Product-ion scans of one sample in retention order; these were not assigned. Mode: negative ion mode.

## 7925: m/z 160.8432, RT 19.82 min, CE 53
59.0138 [142]
64.9920 [130]
73.0296 [343]
93.9594 [156]
160.8428 [999]

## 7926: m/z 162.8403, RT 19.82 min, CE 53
51.4054 [114]
56.7631 [106]
59.2960 [103]
75.9186 [114]
99.5352 [124]
107.1009 [117]
162.8401 [999]

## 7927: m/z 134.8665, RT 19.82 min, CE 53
89.0247 [81]
95.9584 [84]
101.0427 [96]
125.0870 [87]
134.8667 [999]

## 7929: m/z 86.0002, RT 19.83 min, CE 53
61.6412 [393]
69.3377 [362]
70.5270 [335]
73.6409 [408]
86.0002 [999]

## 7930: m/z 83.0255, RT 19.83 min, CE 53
51.0498 [236]
69.0502 [221]
69.1025 [240]
83.0255 [999]

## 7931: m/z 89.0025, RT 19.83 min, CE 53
71.0140 [999]
87.0094 [758]

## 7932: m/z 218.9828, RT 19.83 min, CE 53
52.0729 [670]
65.0016 [774]
102.0534 [989]
110.1311 [892]
117.8617 [999]
130.8745 [978]
142.9686 [958]
147.8096 [836]

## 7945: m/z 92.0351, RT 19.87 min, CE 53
59.5270 [41]
68.1128 [50]
74.0244 [50]
92.0353 [999]

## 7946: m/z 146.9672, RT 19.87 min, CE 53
61.9882 [999]
87.9259 [65]
89.0250 [85]
102.9501 [61]

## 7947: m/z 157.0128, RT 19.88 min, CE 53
54.2211 [142]
54.3834 [132]
56.2642 [148]
72.2205 [152]
89.0251 [999]
90.2826 [188]
97.0132 [189]
112.0548 [163]

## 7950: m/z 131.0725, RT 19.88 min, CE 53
60.0392 [432]
70.9490 [450]
85.0665 [999]
101.8912 [493]
120.9610 [521]
131.0723 [587]

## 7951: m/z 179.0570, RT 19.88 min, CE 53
58.9668 [804]
69.0588 [783]
72.0933 [798]
81.9059 [781]
95.9506 [841]
105.0158 [854]
110.0943 [909]
113.9665 [970]
122.9606 [891]
138.9072 [875]
141.0158 [819]
149.1424 [860]
149.8921 [780]
155.9451 [847]
161.0640 [945]
163.8432 [999]
170.1514 [777]
174.2095 [792]

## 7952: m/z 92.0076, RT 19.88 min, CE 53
63.3597 [694]
84.9639 [999]

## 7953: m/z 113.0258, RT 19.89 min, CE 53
52.5672 [45]
65.3500 [53]
68.9958 [999]
71.7689 [62]
77.0201 [54]
98.6834 [54]

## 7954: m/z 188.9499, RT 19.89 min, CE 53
52.0338 [724]
114.0135 [999]
174.9252 [953]
182.0114 [961]

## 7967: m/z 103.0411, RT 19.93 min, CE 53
57.0345 [531]
57.0795 [225]
59.0138 [804]
73.0297 [688]
103.0413 [999]

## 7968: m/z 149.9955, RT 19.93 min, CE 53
50.7210 [435]
53.2551 [412]
53.3831 [424]
63.9755 [418]
64.2119 [427]
64.5974 [613]
65.5952 [489]
71.3923 [432]
149.9956 [999]

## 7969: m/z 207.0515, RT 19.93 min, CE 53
63.5169 [719]
72.0558 [784]
89.1072 [999]
113.5753 [871]

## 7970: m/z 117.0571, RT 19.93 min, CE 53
51.1401 [417]
61.2379 [492]
63.2813 [503]
71.0501 [530]
88.3158 [509]
99.9269 [999]
100.3540 [580]

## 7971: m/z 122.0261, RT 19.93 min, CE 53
61.9882 [999]
89.1241 [332]
94.0308 [704]
122.0258 [454]

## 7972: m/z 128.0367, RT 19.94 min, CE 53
91.9739 [400]
99.0481 [416]
128.0365 [999]

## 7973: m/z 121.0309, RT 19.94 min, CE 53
71.0265 [147]
75.7563 [150]
89.5638 [157]
99.1237 [162]
105.2023 [197]
121.0310 [999]

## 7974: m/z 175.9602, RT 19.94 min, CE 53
61.0276 [634]
68.9466 [740]
70.0942 [817]
147.9650 [999]

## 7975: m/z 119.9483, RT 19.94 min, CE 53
58.8799 [137]
61.9883 [999]
71.0870 [145]
76.3911 [178]
89.7394 [148]
100.5116 [176]

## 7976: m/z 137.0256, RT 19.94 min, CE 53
50.8483 [144]
52.8564 [129]
58.7190 [136]
62.8401 [131]
93.0355 [999]
137.0256 [245]

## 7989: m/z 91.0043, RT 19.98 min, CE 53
52.3473 [999]
56.0810 [930]
56.7444 [956]

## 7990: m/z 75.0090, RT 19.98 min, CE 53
56.9321 [61]
58.1332 [62]
62.4693 [73]
66.3505 [63]
66.9773 [73]
75.0089 [999]

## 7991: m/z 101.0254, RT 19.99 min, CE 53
56.9681 [593]
59.0139 [765]
73.0298 [883]
91.0862 [655]
91.9752 [999]
92.0372 [756]

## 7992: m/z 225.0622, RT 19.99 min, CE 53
51.5172 [650]
55.3318 [692]
55.7516 [828]
56.2768 [728]
57.6869 [804]
69.5444 [723]
71.4363 [726]
81.3107 [790]
89.0249 [973]
114.2065 [785]
129.3518 [904]
151.2624 [765]
155.0389 [845]
167.6391 [801]
210.3586 [999]

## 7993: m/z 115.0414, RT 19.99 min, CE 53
50.2920 [670]
73.0978 [901]
77.5604 [907]
96.1895 [999]

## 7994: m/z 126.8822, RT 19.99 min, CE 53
68.9040 [188]
82.9467 [999]
89.9285 [210]
126.8824 [264]

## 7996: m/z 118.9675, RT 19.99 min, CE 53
54.8357 [801]
57.0619 [751]
72.2659 [842]
105.5791 [785]
113.2797 [999]

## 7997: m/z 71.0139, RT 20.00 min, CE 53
63.5038 [465]
71.0140 [999]

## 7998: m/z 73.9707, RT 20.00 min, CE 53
60.7846 [999]

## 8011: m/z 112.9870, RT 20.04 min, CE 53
51.1106 [56]
54.4160 [63]
57.7654 [65]
62.4674 [54]
63.1748 [60]
68.9958 [999]
81.6062 [73]
90.0326 [64]

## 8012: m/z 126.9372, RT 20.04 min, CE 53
54.1133 [195]
73.8081 [203]
73.8947 [221]
74.3620 [194]
82.7381 [232]
82.9467 [999]
83.2671 [202]
87.5222 [197]
120.2899 [235]

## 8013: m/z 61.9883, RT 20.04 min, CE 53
61.9883 [999]

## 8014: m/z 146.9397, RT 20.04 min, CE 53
58.9381 [51]
58.9588 [57]
61.9883 [999]
69.0365 [50]
86.0695 [63]
90.9721 [171]
93.1043 [71]
102.9499 [66]
118.9679 [211]
123.9481 [72]

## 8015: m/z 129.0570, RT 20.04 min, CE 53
60.4008 [760]
62.6484 [788]
64.5323 [840]
84.9435 [999]

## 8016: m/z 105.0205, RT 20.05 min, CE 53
61.9440 [868]
69.7301 [987]
70.9890 [912]
85.0047 [996]
92.1990 [999]

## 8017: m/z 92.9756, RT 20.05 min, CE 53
69.0943 [882]
77.4579 [999]

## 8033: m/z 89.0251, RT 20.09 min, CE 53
71.0139 [28]
87.0095 [23]
89.0252 [999]

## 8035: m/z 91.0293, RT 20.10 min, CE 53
54.2578 [364]
56.9054 [421]
58.1896 [404]
60.3857 [409]
63.9015 [415]
65.7362 [403]
73.1988 [447]
91.0296 [999]

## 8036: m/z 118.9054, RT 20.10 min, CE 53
51.8728 [636]
52.3408 [647]
53.8462 [694]
53.9491 [741]
60.2546 [667]
68.3752 [859]
71.5532 [820]
77.5795 [977]
78.2982 [741]
83.0867 [909]
87.4067 [805]
90.9725 [999]
98.7525 [795]
102.3416 [800]
103.1755 [962]

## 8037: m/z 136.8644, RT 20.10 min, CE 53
91.9754 [235]
93.0356 [999]
117.9143 [177]
131.8638 [212]
136.8640 [995]

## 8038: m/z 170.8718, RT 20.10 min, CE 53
55.5385 [529]
72.8834 [448]
111.6462 [436]
126.8826 [999]
146.8384 [523]

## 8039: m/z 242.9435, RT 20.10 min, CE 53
52.1703 [678]
59.2875 [751]
78.8335 [999]
81.4200 [792]
118.9666 [926]

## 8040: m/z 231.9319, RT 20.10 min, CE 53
57.8920 [805]
59.8647 [859]
91.9757 [999]
92.9949 [938]

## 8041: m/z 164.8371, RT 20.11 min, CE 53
59.4145 [419]
82.7256 [529]
108.5976 [522]
108.9386 [999]
164.8372 [799]

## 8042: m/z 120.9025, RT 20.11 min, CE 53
53.7963 [874]
80.6305 [869]
91.9742 [989]
100.0512 [879]
101.1702 [957]
112.6599 [882]
117.3852 [999]

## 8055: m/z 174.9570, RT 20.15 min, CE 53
90.9721 [424]
118.9676 [844]
146.9624 [999]
174.9571 [92]

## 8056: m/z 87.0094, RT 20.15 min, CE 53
51.6495 [216]
51.7078 [225]
69.6721 [271]
87.0094 [999]

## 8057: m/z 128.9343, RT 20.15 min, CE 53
52.2659 [367]
57.0633 [361]
62.3249 [358]
65.8400 [440]
84.9434 [999]

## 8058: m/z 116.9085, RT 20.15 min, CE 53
55.8926 [245]
73.0294 [295]
99.9269 [999]

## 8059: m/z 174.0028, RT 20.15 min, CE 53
50.5797 [63]
53.1540 [54]
57.3913 [53]
61.9882 [999]
68.6486 [67]
76.7645 [64]
95.8272 [71]
95.9667 [65]
110.1838 [63]
124.2795 [72]
148.6746 [75]
157.3922 [68]

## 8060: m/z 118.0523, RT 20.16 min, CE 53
51.4985 [445]
55.7648 [455]
60.2788 [496]
60.7918 [437]
64.1991 [525]
74.0250 [999]
95.1220 [609]
106.9983 [604]

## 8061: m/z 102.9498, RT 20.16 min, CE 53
57.0344 [630]
59.0137 [999]
73.0296 [519]

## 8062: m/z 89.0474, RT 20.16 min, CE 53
71.0139 [999]
72.9932 [152]
87.0093 [724]

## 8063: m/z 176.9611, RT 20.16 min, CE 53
50.3285 [625]
61.9884 [806]
66.9132 [819]
70.6756 [720]
75.6632 [838]
84.6117 [727]
118.9678 [999]

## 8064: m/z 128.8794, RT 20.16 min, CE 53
50.4798 [773]
58.4432 [780]
79.6603 [797]
84.9439 [999]
105.1585 [759]

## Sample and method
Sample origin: Rattus norvegicus
Mass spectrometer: Thermo Q Exactive Orbitrap
Time: 3 weeks treatment
Treatment: fluoxetine
Material: serum
Dose: 15 mg/kg/day
Health: control (group housed)
Sample: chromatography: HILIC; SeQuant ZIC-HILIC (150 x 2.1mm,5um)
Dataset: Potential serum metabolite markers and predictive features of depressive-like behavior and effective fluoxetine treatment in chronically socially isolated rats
